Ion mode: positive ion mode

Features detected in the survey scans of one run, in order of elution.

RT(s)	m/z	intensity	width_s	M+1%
1036	105.958	1.0e1	8	-
1037	510.506	2.7e1	4	-
1037	441.306	2.6e1	3	-
1037	611.531	2.1e1	4	-
1037	740.701	1.4e1	7	-
1037	761.682	8.6e0	3	-
1037	234.973	6.1e0	4	-
1037	593.587	3.8e1	4	-
1037	443.337	3.7e1	4	-
1037	562.537	3.4e1	12	-
1037	623.616	3.4e1	7	-
1038	577.552	3.2e1	9	-
1038	643.578	1.8e1	4	-
1038	544.476	1.3e1	5	-
1038	226.955	3.2e1	9	-
1038	573.521	2.8e1	6	-
1038	557.482	1.5e1	3	-
1038	703.667	1.4e1	4	-
1038	408.372	1.1e1	3	-
1038	753.719	1.1e1	3	-
1038	773.691	7.7e0	6	-
1039	182.194	3.7e1	18	19
1039	539.535	2.5e1	5	-
1039	701.680	1.9e1	4	-
1039	391.294	1.9e1	13	-
1039	612.554	1.7e1	5	-
1039	573.507	2.5e1	6	-
1039	597.604	2.3e1	9	-
1039	486.506	8.1e0	5	-
1040	146.988	3.2e1	5	-
1040	549.511	3.0e1	7	-
1040	482.481	1.6e1	6	-
1040	619.597	3.1e1	9	-
1040	406.330	1.4e1	5	-
1040	749.671	1.4e1	4	-
1041	675.661	3.3e1	8	-
1041	631.596	3.3e1	7	-
1041	593.575	3.3e1	7	-
1041	683.640	2.5e1	7	-
1041	587.529	2.1e1	7	-
1041	124.087	1.2e1	4	-
1041	665.670	2.6e1	4	-
1041	498.511	1.3e1	5	-
1042	575.416	1.9e1	3	-
1042	559.503	1.7e1	4	-
1042	758.695	1.6e1	5	-
1042	147.933	1.5e1	12	-
1042	576.565	3.5e1	6	-
1042	537.514	2.5e1	3	-
1042	706.700	2.5e1	8	-
1042	493.449	1.2e1	5	-
1043	645.605	3.3e1	4	-
1043	554.572	3.2e1	5	-
1043	626.617	3.1e1	3	-
1043	676.680	3.1e1	7	-
1043	524.519	2.8e1	3	-
1043	534.504	2.5e1	11	-
1043	570.473	2.5e1	5	-
1043	670.607	2.5e1	6	-
1043	542.464	1.1e1	4	-
1043	550.535	3.0e1	3	-
1043	710.679	2.1e1	4	-
1043	507.455	1.7e1	4	-
1044	577.549	3.2e1	6	-
1044	567.568	2.9e1	8	-
1044	549.513	2.7e1	4	-
1044	601.536	2.4e1	4	-
1044	659.619	2.3e1	3	-
1044	688.669	3.3e1	6	-
1044	522.501	2.8e1	4	-
1044	565.553	2.6e1	5	-
1044	217.107	1.9e1	6	-
1044	738.678	1.4e1	3	-
1044	355.284	1.4e1	6	-
1044	745.709	1.3e1	4	-
1044	514.536	1.1e1	4	-
1045	226.957	3.0e1	4	-
1045	651.654	2.9e1	4	-
1045	537.522	2.5e1	4	-
1045	774.766	1.6e1	4	-
1045	581.573	3.3e1	5	-
1045	603.563	3.2e1	5	-
1045	687.657	2.2e1	5	-
1045	701.677	1.3e1	5	-
1045	663.457	9.7e0	3	-
1046	808.742	1.2e1	6	-
1046	339.351	2.6e1	5	-
1046	413.274	2.4e1	7	-
1046	498.505	1.9e1	4	-
1046	653.562	1.8e1	7	-
1046	419.315	1.4e1	5	-
1047	265.970	2.9e1	12	-
1047	565.548	2.8e1	6	-
1047	102.091	1.7e1	8	-
1047	553.556	2.9e1	4	-
1047	558.504	1.9e1	13	-
1047	136.025	1.2e1	5	-
1048	540.550	3.3e1	13	-
1048	665.681	2.9e1	4	-
1048	469.932	6.3e0	6	-
1048	647.624	3.6e1	11	-
1048	536.521	2.7e1	8	-
1048	563.525	2.5e1	6	-
1048	615.554	2.4e1	5	-
1048	544.479	1.2e1	7	-
1048	236.973	1.0e1	4	-
1049	524.525	2.4e1	7	-
1049	671.631	2.2e1	6	-
1049	584.620	2.0e1	7	-
1049	569.575	1.8e1	5	-
1049	703.686	1.3e1	7	-
1049	665.664	3.0e1	6	-
1049	758.709	1.5e1	5	-
1050	678.683	3.7e1	3	-
1050	573.499	2.9e1	7	-
1050	732.708	2.6e1	7	-
1050	700.676	2.1e1	5	63
1050	657.620	2.0e1	6	-
1050	570.586	1.8e1	7	-
1050	528.546	1.5e1	9	-
1050	757.664	1.1e1	5	-
1050	257.144	8.1e0	5	-
1050	273.175	3.0e1	5	-
1050	651.638	2.9e1	5	-
1050	587.531	2.8e1	4	-
1050	339.358	1.8e1	5	-
1051	574.538	3.0e1	9	-
1051	588.552	2.7e1	4	-
1051	681.616	1.9e1	9	-
1051	609.608	3.7e1	6	-
1051	538.534	3.5e1	9	-
1051	644.618	2.4e1	3	-
1051	725.688	1.6e1	5	-
1051	480.452	1.1e1	5	-
1052	642.593	2.6e1	4	-
1052	510.489	2.3e1	7	-
1052	147.938	1.1e1	4	-
1052	315.185	8.1e0	8	-
1052	603.571	3.1e1	8	-
1052	561.515	2.6e1	3	-
1052	551.526	2.5e1	5	-
1052	532.482	1.5e1	7	-
1052	575.419	1.5e1	6	-
1053	649.639	3.4e1	6	-
1053	591.550	3.3e1	5	-
1053	549.506	3.0e1	4	-
1053	540.549	2.9e1	3	-
1053	443.338	2.2e1	4	-
1053	551.519	2.1e1	5	-
1053	112.091	2.0e1	5	-
1054	581.588	3.5e1	6	-
1054	658.619	3.2e1	5	-
1054	560.519	2.8e1	21	-
1054	478.438	1.1e1	4	-
1054	602.566	3.6e1	10	-
1054	568.567	3.2e1	5	-
1054	536.517	3.0e1	4	-
1054	577.546	2.8e1	5	-
1054	521.493	2.1e1	4	-
1054	215.125	1.8e1	3	-
1054	542.555	1.7e1	4	-
1054	506.470	1.5e1	7	-
1054	544.479	1.4e1	4	-
1054	771.715	1.0e1	3	-
1055	145.987	2.7e1	3	-
1055	512.516	2.0e1	3	-
1055	169.174	1.3e1	2	-
1055	229.144	1.2e1	5	-
1056	128.145	3.4e1	4	-
1056	615.561	2.9e1	5	-
1056	768.708	1.6e1	3	-
1056	149.930	1.1e1	6	-
1057	730.693	2.9e1	6	-
1057	938.783	1.5e1	4	-
1057	659.619	3.5e1	7	-
1057	579.561	3.2e1	3	-
1057	673.635	3.1e1	5	-
1057	534.500	2.7e1	4	-
1057	102.092	2.0e1	8	-
1057	533.481	1.8e1	3	-
1058	469.932	3.1e1	13	-
1058	740.688	2.5e1	3	-
1058	520.485	2.2e1	9	-
1058	906.850	1.9e1	5	-
1058	541.557	1.9e1	4	-
1058	613.555	1.5e1	4	-
1058	365.897	1.3e1	6	-
1058	604.584	3.7e1	4	-
1058	607.590	3.6e1	4	-
1058	634.887	3.0e1	7	-
1058	712.676	2.4e1	7	-
1058	497.481	1.2e1	4	-
1059	563.535	2.8e1	7	-
1059	215.132	1.7e1	6	-
1059	588.542	3.7e1	4	-
1059	704.679	3.7e1	4	-
1059	540.553	3.4e1	3	-
1059	672.632	3.1e1	6	-
1059	609.613	3.1e1	4	-
1059	562.529	3.1e1	10	-
1059	589.551	3.0e1	3	-
1059	413.276	2.7e1	5	-
1059	713.660	2.1e1	4	-
1059	544.489	1.6e1	3	-
1060	536.507	2.8e1	9	-
1060	671.613	2.8e1	4	-
1060	129.992	2.7e1	3	-
1060	748.722	2.1e1	3	-
1060	658.623	3.6e1	5	-
1060	558.500	2.3e1	4	-
1060	870.790	1.7e1	3	-
1060	877.834	1.4e1	4	-
1060	619.449	1.1e1	6	-
1061	677.690	2.0e1	4	-
1061	794.701	1.1e1	4	-
1061	765.746	1.0e1	4	-
1061	661.639	3.5e1	11	-
1061	548.515	3.1e1	17	-
1061	545.480	2.1e1	5	-
1061	530.843	2.0e1	5	-
1062	539.535	2.5e1	4	-
1062	498.503	1.6e1	9	-
1062	595.601	3.6e1	4	-
1062	562.537	3.6e1	4	-
1062	554.574	3.6e1	8	-
1062	589.541	3.5e1	6	-
1062	550.543	3.4e1	5	-
1062	642.588	3.2e1	4	-
1062	685.637	2.8e1	3	-
1062	145.988	2.1e1	6	-
1062	535.484	2.0e1	6	-
1063	546.510	2.4e1	4	-
1063	724.722	2.2e1	7	-
1063	492.455	1.0e1	7	-
1063	688.669	3.5e1	5	-
1063	643.592	3.2e1	7	-
1063	581.580	3.1e1	6	-
1063	600.554	2.9e1	8	-
1063	506.477	1.8e1	4	-
1063	537.920	1.6e1	4	-
1063	764.768	1.6e1	4	-
1063	530.483	1.4e1	7	-
1064	603.565	3.8e1	7	-
1064	549.523	2.9e1	4	-
1064	462.856	1.6e1	5	-
1064	688.632	3.7e1	4	-
1064	702.672	3.5e1	3	-
1064	734.707	3.3e1	4	-
1064	549.504	2.9e1	7	-
1065	609.617	3.8e1	3	-
1065	567.563	3.4e1	5	-
1065	553.538	3.2e1	6	-
1065	579.574	3.1e1	7	-
1065	585.515	2.8e1	8	-
1065	699.637	2.4e1	5	-
1066	493.441	2.0e1	6	-
1066	617.576	3.7e1	5	-
1066	524.516	2.9e1	4	-
1066	698.671	2.3e1	4	-
1066	627.570	2.2e1	3	-
1066	496.490	1.6e1	5	-
1066	839.711	1.1e1	7	-
1067	591.560	3.7e1	9	-
1067	651.646	3.7e1	5	-
1067	601.543	3.6e1	16	-
1067	683.633	2.5e1	4	-
1067	639.555	2.2e1	3	-
1067	563.538	3.1e1	4	-
1068	684.644	2.7e1	3	-
1069	107.969	2.0e1	6	-
1069	639.664	1.9e1	6	-
1069	463.825	2.8e1	3	-
1070	359.817	2.2e1	4	-
1070	362.798	1.8e1	5	-
1070	178.998	2.6e1	4	-
1070	124.958	2.5e1	4	-
1070	403.823	2.3e1	5	-
1070	423.784	2.0e1	3	-
1071	147.971	3.5e1	3	-
1071	158.010	3.0e1	6	-
1071	166.988	1.5e1	5	-
1071	126.966	3.0e1	5	-
1071	163.997	2.6e1	3	-
1073	217.867	2.3e1	7	-
1073	276.873	1.8e1	3	-
1073	296.874	1.1e1	4	-
1074	466.795	1.3e1	5	-
1074	432.799	7.2e0	5	-
1075	187.966	2.3e1	2	-
1075	110.524	3.1e1	4	-
1075	434.717	2.5e1	4	-
1076	262.864	3.4e1	4	-
1076	158.004	1.9e1	8	-
1077	100.512	2.0e1	13	-
1077	124.960	1.3e1	6	-
1077	101.511	7.1e0	4	-
1077	299.902	3.8e1	4	-
1078	494.816	3.4e1	8	-
1078	144.983	3.1e1	4	-
1078	136.461	1.9e1	5	-
1078	273.898	1.8e1	5	-
1078	117.966	9.6e0	5	-
1078	136.466	1.5e1	5	-
1079	148.470	1.3e1	4	-
1079	111.519	8.1e0	8	-
1079	596.655	6.1e0	4	-
1079	153.003	1.5e1	6	-
1080	127.457	1.9e1	6	-
1080	122.967	1.2e1	7	-
1080	102.018	1.1e1	4	-
1080	245.869	8.1e0	5	-
1080	276.902	2.7e1	9	-
1080	201.001	2.1e1	5	-
1080	180.991	1.7e1	5	-
1080	365.800	1.2e1	3	-
1080	274.341	6.1e0	3	-
1080	466.813	4.1e0	3	-
1080	107.962	3.1e0	4	-
1080	200.430	3.0e0	5	-
1081	153.958	1.0e1	6	-
1081	435.760	6.1e0	4	-
1081	144.986	2.5e1	7	-
1081	127.454	1.3e1	6	-
1081	525.713	1.3e1	7	-
1081	127.974	9.1e0	3	-
1081	358.792	5.2e0	4	-
1082	304.898	3.7e1	2	-
1082	109.026	1.3e1	5	-
1082	398.775	1.2e1	6	-
1082	103.956	7.1e0	5	-
1082	110.524	3.0e1	5	-
1082	244.881	2.4e1	5	-
1082	146.983	1.4e1	5	-
1082	507.733	7.1e0	6	-
1083	480.728	3.2e1	5	-
1083	137.982	1.2e1	5	-
1083	172.999	6.1e0	6	-
1083	247.871	2.3e1	3	-
1083	435.772	6.1e0	4	-
1084	156.972	3.2e1	4	-
1084	112.015	3.0e1	11	-
1084	509.722	2.6e1	9	-
1084	552.656	1.3e1	3	-
1084	136.468	1.1e1	4	-
1084	359.799	4.6e0	6	-
1084	263.867	3.5e1	6	-
1084	244.875	3.3e1	7	-
1084	480.718	3.0e1	14	-
1084	183.986	1.8e1	3	-
1084	206.435	7.1e0	7	-
1085	169.984	3.7e1	3	-
1086	512.826	2.6e1	7	-
1086	125.468	1.0e1	13	-
1086	195.999	7.1e0	5	-
1086	217.863	1.6e1	6	-
1086	131.933	1.1e1	3	-
1087	140.999	1.0e1	5	-
1087	131.938	1.0e1	6	-
1087	225.891	5.5e0	5	-
1088	260.880	2.3e1	5	-
1088	126.968	1.5e1	4	-
1088	137.976	8.1e0	3	-
1088	507.750	6.1e0	3	-
1088	129.967	1.0e1	4	-
1088	148.472	8.1e0	3	-
1088	462.731	5.1e0	5	-
1089	303.892	3.5e1	5	-
1089	241.892	2.0e1	4	-
1089	247.868	1.9e1	4	-
1089	100.508	1.6e1	4	-
1089	131.973	1.5e1	3	-
1089	365.794	1.3e1	3	-
1089	409.781	1.0e1	5	-
1089	136.463	1.0e1	4	-
1089	595.638	6.1e0	5	-
1089	256.891	2.3e1	12	-
1089	480.737	1.7e1	9	-
1089	151.956	9.1e0	5	-
1089	437.770	7.1e0	4	-
1089	236.944	6.1e0	6	-
1089	112.525	5.1e0	4	-
1090	126.978	1.2e1	5	-
1090	184.985	1.7e1	4	-
1090	235.877	1.2e1	4	-
1090	124.958	7.1e0	4	-
1090	100.013	5.1e0	4	-
1091	288.889	1.1e1	3	-
1091	110.980	4.1e0	7	-
1091	597.683	6.1e0	5	-
1092	193.928	1.3e1	3	-
1092	108.965	1.0e1	4	-
1092	137.966	7.1e0	2	-
1092	148.468	3.0e0	4	-
1093	115.966	2.3e1	4	-
1093	144.987	1.3e1	5	-
1093	102.509	3.0e0	4	-
1093	138.988	9.3e0	4	-
1093	110.522	7.1e0	5	-
1094	363.791	3.5e1	9	-
1094	158.003	1.1e1	3	-
